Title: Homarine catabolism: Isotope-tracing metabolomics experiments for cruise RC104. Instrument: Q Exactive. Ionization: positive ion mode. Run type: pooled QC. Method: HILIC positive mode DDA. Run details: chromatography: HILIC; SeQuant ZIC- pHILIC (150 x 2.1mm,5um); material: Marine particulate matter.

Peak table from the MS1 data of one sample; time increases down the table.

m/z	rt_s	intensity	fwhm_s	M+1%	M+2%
171.9593	1399	6.1e4	104	-	-
240.0218	1399	5.6e4	281	-	-
167.0469	1400	1.5e5	213	-	-
140.9971	1400	1.2e5	96	-	-
318.1118	1400	9.2e4	556	18	-
119.0397	1401	8.6e4	48	-	-
73.5324	1401	5.7e4	65	-	-
155.9817	1404	3.5e5	99	-	-
125.0197	1407	6.5e4	84	-	-
184.0566	1407	6.3e4	92	-	-
118.0351	1413	3.1e5	35	-	-
118.0351	1418	3.1e5	6	-	-
119.0397	1418	8.8e4	20	-	-
182.0774	1424	1.6e5	109	15	-
95.0496	1426	6.4e5	36	-	-
142.0540	1427	1.4e5	183	-	-
160.0124	1429	5.4e4	67	-	-
118.0351	1430	3.8e5	11	-	-
97.9917	1433	2.0e6	294	-	-
95.0495	1437	7.5e5	11	-	-
116.0021	1437	3.1e5	90	-	-
158.0148	1437	1.9e5	69	-	-
140.0042	1437	6.8e4	97	-	-
119.0358	1437	6.3e4	56	-	-
130.9328	1437	5.5e4	77	-	-
119.0397	1438	8.7e4	33	-	-
173.9923	1438	8.4e4	77	-	-
83.0380	1438	6.1e4	13	-	-
151.0352	1438	5.6e4	94	-	-
82.0143	1442	7.2e5	88	13	-
132.9659	1442	8.8e4	56	17	-
159.0076	1442	5.4e4	87	-	-
143.0301	1443	1.8e5	87	-	-
159.0614	1443	7.1e4	51	-	-
120.0326	1443	6.8e4	58	-	-
100.0247	1444	2.0e6	78	13	15
118.0351	1444	4.4e5	22	-	-
157.0284	1444	1.3e5	102	-	-
259.1473	1447	7.4e5	113	-	-
84.0119	1447	1.4e5	75	-	-
120.0237	1447	6.7e4	64	-	-
154.9477	1449	5.4e4	31	-	-
202.9213	1449	5.3e4	5	-	-
95.0496	1450	9.3e5	13	-	-
195.9743	1451	7.1e4	26	-	-
95.0495	1456	1.0e6	10	-	-
220.9193	1456	8.8e4	24	-	-
98.9907	1457	5.6e4	25	-	-
260.9118	1459	6.0e4	30	-	-
137.9837	1460	4.0e5	34	-	-
122.0064	1461	1.7e6	32	12	14
244.9343	1461	9.8e4	31	-	-
82.0143	1462	3.4e5	20	-	-
284.9267	1466	1.1e5	24	-	-
350.8984	1466	6.0e4	31	27	30
416.8701	1466	5.4e4	35	-	-
163.0327	1467	2.2e5	28	-	-
128.9794	1467	5.4e4	6	-	-
82.5376	1468	6.8e5	77	-	-
187.9779	1468	1.1e5	28	-	-
391.2838	1469	7.1e4	9	-	-
180.9395	1469	5.9e4	23	-	-
129.3330	1470	1.1e5	10	-	-
128.9799	1472	8.8e4	8	-	-
95.0495	1473	1.1e6	18	-	-
163.9779	1473	6.1e4	29	-	-
129.0305	1474	1.0e5	4	-	-
140.9713	1476	7.3e4	25	-	-
486.8524	1476	6.3e4	17	-	-
139.1229	1476	5.6e4	551	-	-
444.8539	1478	6.1e4	10	-	-
219.0472	1478	6.0e4	22	-	-
117.0660	1479	5.5e4	21	-	-
128.9327	1479	5.3e4	19	-	-
229.9496	1480	1.2e5	36	-	-
80.9803	1480	6.7e4	5	-	-
128.9799	1481	1.1e5	6	-	-
116.1072	1481	8.1e4	114	-	-
112.0953	1481	6.3e4	17	-	-
129.0305	1482	1.2e5	7	-	-
128.9262	1483	1.2e5	14	-	-
245.0951	1484	5.7e4	18	-	-
128.9802	1485	1.4e5	9	-	-
88.0955	1485	6.0e4	592	-	-
128.9303	1485	5.7e4	15	-	-
212.9357	1485	1.9e6	15	-	-
94.5471	1485	1.4e5	330	-	-
538.3752	1485	6.5e4	13	-	-
128.9741	1485	6.0e4	15	-	-
128.9285	1486	6.4e4	9	-	-
413.8667	1486	5.7e4	11	-	-
95.0495	1488	9.3e5	3	-	-
391.2837	1489	9.9e4	6	-	-
812.8036	1489	6.3e4	6	-	-
119.0816	1490	3.1e5	10	-	-
637.7811	1490	5.7e4	8	-	-
561.8227	1491	7.2e4	11	-	-
114.5585	1491	6.4e4	5	-	-
129.0575	1491	6.0e4	6	-	-
266.9288	1491	5.8e4	25	-	-
215.0865	1493	7.2e4	47	-	-
214.9398	1493	6.8e4	10	-	-
572.8510	1494	6.0e4	13	-	-
128.5755	1495	3.2e5	13	-	-
591.8578	1495	9.0e4	6	-	-
74.0606	1496	1.3e6	11	-	-
140.0817	1496	8.0e4	10	-	-
